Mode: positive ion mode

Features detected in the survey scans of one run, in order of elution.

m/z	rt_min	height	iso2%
112.518	17.83	9.2e1	-
276.894	17.83	8.7e1	-
494.243	17.83	6.5e1	-
547.702	17.83	6.2e1	-
155.970	17.83	9.8e1	-
243.886	17.83	5.5e1	-
496.246	17.84	1.5e2	-
153.959	17.84	1.2e2	-
124.961	17.84	8.5e1	-
224.986	17.84	3.8e1	-
496.741	17.85	1.1e2	-
146.981	17.85	1.0e2	-
195.992	17.85	1.0e2	-
110.977	17.85	9.1e1	-
153.962	17.85	8.8e1	-
109.969	17.85	8.6e1	-
126.969	17.86	1.1e2	-
149.990	17.86	1.0e2	-
341.889	17.86	5.1e1	-
176.953	17.88	1.5e2	-
281.857	17.88	6.4e1	-
201.976	17.89	7.4e1	-
277.854	17.89	6.6e1	-
160.952	17.89	5.6e1	-
147.936	17.91	1.0e2	-
230.874	17.91	5.0e1	-
241.884	17.92	6.2e1	-
225.887	17.92	6.1e1	-
260.879	17.92	5.4e1	-
122.966	17.92	5.0e1	-
404.782	17.92	4.2e1	-
252.969	17.93	4.8e1	-
318.792	17.95	5.7e1	-
303.874	17.96	7.1e1	-
285.891	17.96	6.4e1	-
330.794	17.96	4.9e1	-
112.959	17.97	1.2e2	-
110.972	17.97	6.4e1	-
270.880	17.97	4.2e1	-
403.770	17.97	3.9e1	-
110.018	17.98	1.1e2	-
408.785	17.98	7.3e1	-
262.870	17.98	4.6e1	-
275.882	17.98	4.5e1	-
487.724	17.98	4.0e1	-
244.868	17.99	7.8e1	-
277.858	17.99	7.3e1	-
260.872	17.99	7.0e1	-
482.698	17.99	4.7e1	-
291.875	17.99	4.2e1	-
139.964	18.00	1.4e2	-
410.767	18.00	3.9e1	-
363.785	18.00	1.0e2	-
296.864	18.00	4.4e1	-
365.785	18.00	4.1e1	-
131.974	18.01	5.6e1	-
155.000	18.01	5.0e1	-
398.759	18.01	4.9e1	-
476.694	18.01	4.5e1	-
480.689	18.02	6.3e1	-
406.771	18.03	6.4e1	-
298.861	18.04	9.4e1	-
156.973	18.04	8.0e1	-
294.870	18.04	5.5e1	-
297.871	18.04	5.2e1	-
126.967	18.04	4.9e1	-
131.976	18.04	4.7e1	-
516.674	18.04	4.4e1	-
257.851	18.05	1.4e2	-
404.759	18.05	5.7e1	-
474.678	18.05	5.1e1	-
483.698	18.05	4.5e1	-
300.871	18.05	1.2e2	-
301.850	18.05	6.7e1	-
299.876	18.05	5.7e1	-
445.760	18.05	4.1e1	-
499.681	18.05	4.1e1	-
261.856	18.06	1.1e2	-
255.852	18.06	8.2e1	-
247.862	18.06	5.6e1	-
253.853	18.07	1.1e2	-
144.982	18.07	4.4e1	-
519.677	18.07	4.2e1	-
447.770	18.07	4.1e1	-
298.864	18.08	1.1e2	-
400.743	18.08	5.1e1	-
442.761	18.08	4.8e1	-
486.737	18.08	4.0e1	-
256.853	18.09	1.3e2	-
453.773	18.09	4.4e1	-
542.658	18.09	4.4e1	-
159.967	18.10	1.2e2	-
398.746	18.10	4.2e1	-
403.747	18.11	7.7e1	-
669.557	18.11	4.0e1	-
302.861	18.11	9.0e1	-
399.744	18.11	6.5e1	-
379.837	18.11	6.3e1	-
116.963	18.11	4.8e1	-
342.812	18.11	4.1e1	-
443.762	18.12	5.6e1	-
445.766	18.12	4.3e1	-
145.929	18.13	5.9e1	-
261.857	18.14	8.4e1	-
297.872	18.14	4.8e1	-
441.763	18.14	4.7e1	-
253.854	18.15	1.0e2	-
147.933	18.15	8.2e1	-
303.870	18.15	6.3e1	-
294.874	18.15	5.8e1	-
299.873	18.16	4.8e1	-
407.756	18.16	4.6e1	-
439.752	18.16	4.1e1	-
548.648	18.16	3.9e1	-
385.835	18.17	7.5e1	-
342.816	18.17	4.2e1	-
545.643	18.17	4.1e1	-
379.843	18.19	6.2e1	-
404.756	18.19	5.7e1	-
117.935	18.19	4.8e1	-
400.740	18.20	4.2e1	-
444.765	18.22	5.5e1	-
145.932	18.22	5.1e1	-
296.868	18.22	4.8e1	-
377.834	18.22	5.6e1	-
402.747	18.22	5.3e1	-
491.744	18.22	5.1e1	-
343.813	18.22	4.4e1	-
363.794	18.22	4.4e1	-
550.648	18.22	4.1e1	-
145.952	18.23	1.3e2	-
376.835	18.23	4.2e1	-
488.742	18.25	4.9e1	-
483.732	18.25	3.9e1	-
385.842	18.26	7.8e1	-
339.815	18.26	6.5e1	-
182.982	18.27	1.4e2	-
490.744	18.27	4.8e1	-
383.838	18.27	1.1e2	-
147.938	18.27	6.1e1	-
378.836	18.27	6.0e1	-
404.752	18.27	5.4e1	-
408.778	18.27	4.5e1	-
156.968	18.28	4.9e1	-
263.867	18.29	6.6e1	-
298.862	18.31	6.5e1	-
342.809	18.31	4.4e1	-
384.838	18.32	1.1e2	-
145.928	18.32	4.1e1	-
289.887	18.33	4.9e1	-
402.751	18.33	4.5e1	-
255.851	18.33	5.9e1	-
344.807	18.33	4.3e1	-
388.840	18.34	5.8e1	-
401.746	18.34	5.3e1	-
488.748	18.34	4.9e1	-
343.815	18.34	4.5e1	-
382.838	18.35	1.4e2	-
380.837	18.36	1.2e2	-
400.748	18.36	4.3e1	-
378.841	18.38	5.6e1	-
298.858	18.38	5.2e1	-
344.814	18.38	4.3e1	-
493.741	18.38	4.1e1	-
381.838	18.39	8.1e1	-
487.747	18.39	6.4e1	-
489.749	18.39	5.6e1	-
253.851	18.39	5.3e1	-
345.811	18.40	4.2e1	-
386.838	18.41	1.0e2	-
297.082	18.41	3.9e1	-
385.836	18.42	8.8e1	-
408.771	18.42	4.1e1	-
401.741	18.43	4.5e1	-
137.964	18.44	5.2e1	-
377.842	18.44	5.1e1	-
298.861	18.44	4.5e1	-
404.748	18.44	4.2e1	-
142.993	18.44	5.0e1	-
379.843	18.45	5.8e1	-
487.740	18.45	4.9e1	-
378.838	18.46	5.6e1	-
339.810	18.46	5.3e1	-
297.077	18.47	5.1e1	-
125.966	18.47	5.0e1	-
302.865	18.47	4.5e1	-
399.749	18.47	3.9e1	-
489.748	18.48	6.8e1	-
486.748	18.48	4.6e1	-
118.945	18.48	4.1e1	-
131.931	18.48	4.1e1	-
156.973	18.49	4.3e1	-
485.742	18.49	5.1e1	-
493.743	18.51	3.9e1	-
380.838	18.52	1.1e2	-
257.854	18.52	5.4e1	-
340.818	18.53	3.9e1	-
384.836	18.56	9.6e1	-
259.853	18.56	8.1e1	-
339.813	18.56	6.3e1	-
341.811	18.56	5.8e1	-
485.747	18.56	5.1e1	-
142.990	18.57	6.0e1	-
246.864	18.58	6.0e1	-
140.953	18.59	5.8e1	-
342.812	18.59	4.9e1	-
487.741	18.60	5.7e1	-
298.864	18.60	4.6e1	-
485.739	18.61	4.8e1	-
257.848	18.62	5.3e1	-
287.888	18.63	4.4e1	-
488.736	18.64	4.5e1	-
377.842	18.64	4.4e1	-
125.963	18.64	4.1e1	-
297.080	18.65	6.7e1	-
341.814	18.65	5.7e1	-
379.838	18.65	5.5e1	-
147.943	18.67	7.0e1	-
117.959	18.70	5.5e1	-
382.840	18.71	9.6e1	-
345.810	18.71	5.0e1	-
298.858	18.71	3.8e1	-
488.743	18.71	3.8e1	-
344.811	18.71	3.8e1	-
381.840	18.72	5.5e1	-
339.819	18.72	4.9e1	-
300.871	18.73	4.4e1	-
388.842	18.73	3.8e1	-
125.963	18.74	4.6e1	-
343.810	18.75	5.7e1	-
297.082	18.76	6.5e1	-
339.810	18.76	5.4e1	-
259.857	18.78	4.6e1	-
377.834	18.79	4.4e1	-
489.755	18.80	5.3e1	-
385.835	18.81	6.0e1	-
342.811	18.82	5.5e1	-
339.813	18.84	5.4e1	-
300.865	18.84	4.1e1	-
281.051	18.85	5.6e1	-
381.836	18.85	4.6e1	-
488.749	18.85	4.3e1	-
345.814	18.86	3.8e1	-
381.841	18.87	4.5e1	-
146.957	18.87	4.2e1	-
388.833	18.87	4.1e1	-
147.942	18.87	7.4e1	-
384.842	18.88	7.1e1	-
182.962	18.89	1.1e2	-
380.840	18.89	6.4e1	-
297.081	18.91	7.2e1	-
342.816	18.91	5.2e1	-
385.842	18.91	4.9e1	-
117.961	18.92	5.0e1	-
139.987	18.93	1.2e2	-
146.953	18.94	3.8e1	-
344.809	18.96	4.0e1	-
142.989	18.98	7.3e1	-
341.811	18.98	6.7e1	-
118.944	18.98	4.5e1	-
382.837	19.01	7.9e1	-
383.839	19.01	6.1e1	-
345.815	19.01	4.9e1	-
117.958	19.01	4.0e1	-
281.050	19.04	5.1e1	-
117.937	19.04	4.2e1	-
147.933	19.04	4.0e1	-
185.985	19.04	3.9e1	-
381.844	19.07	3.9e1	-
343.814	19.08	5.2e1	-
345.810	19.09	4.2e1	-
281.052	19.11	4.9e1	-
384.837	19.13	6.1e1	-
381.838	19.14	4.2e1	-
344.813	19.15	4.5e1	-
342.816	19.16	4.2e1	-
223.065	19.17	4.5e1	-
383.832	19.18	5.6e1	-
281.051	19.19	5.4e1	-
342.809	19.19	5.1e1	-
117.960	19.19	4.5e1	-
343.813	19.22	4.7e1	-
341.814	19.25	6.1e1	-
149.936	19.26	4.7e1	-
342.814	19.30	4.0e1	-
297.081	19.31	7.6e1	-
339.816	19.34	4.7e1	-
117.962	19.34	4.4e1	-
380.839	19.35	5.4e1	-
345.813	19.35	4.5e1	-
142.962	19.36	6.1e1	-
281.051	19.42	5.3e1	-
384.840	19.46	5.2e1	-
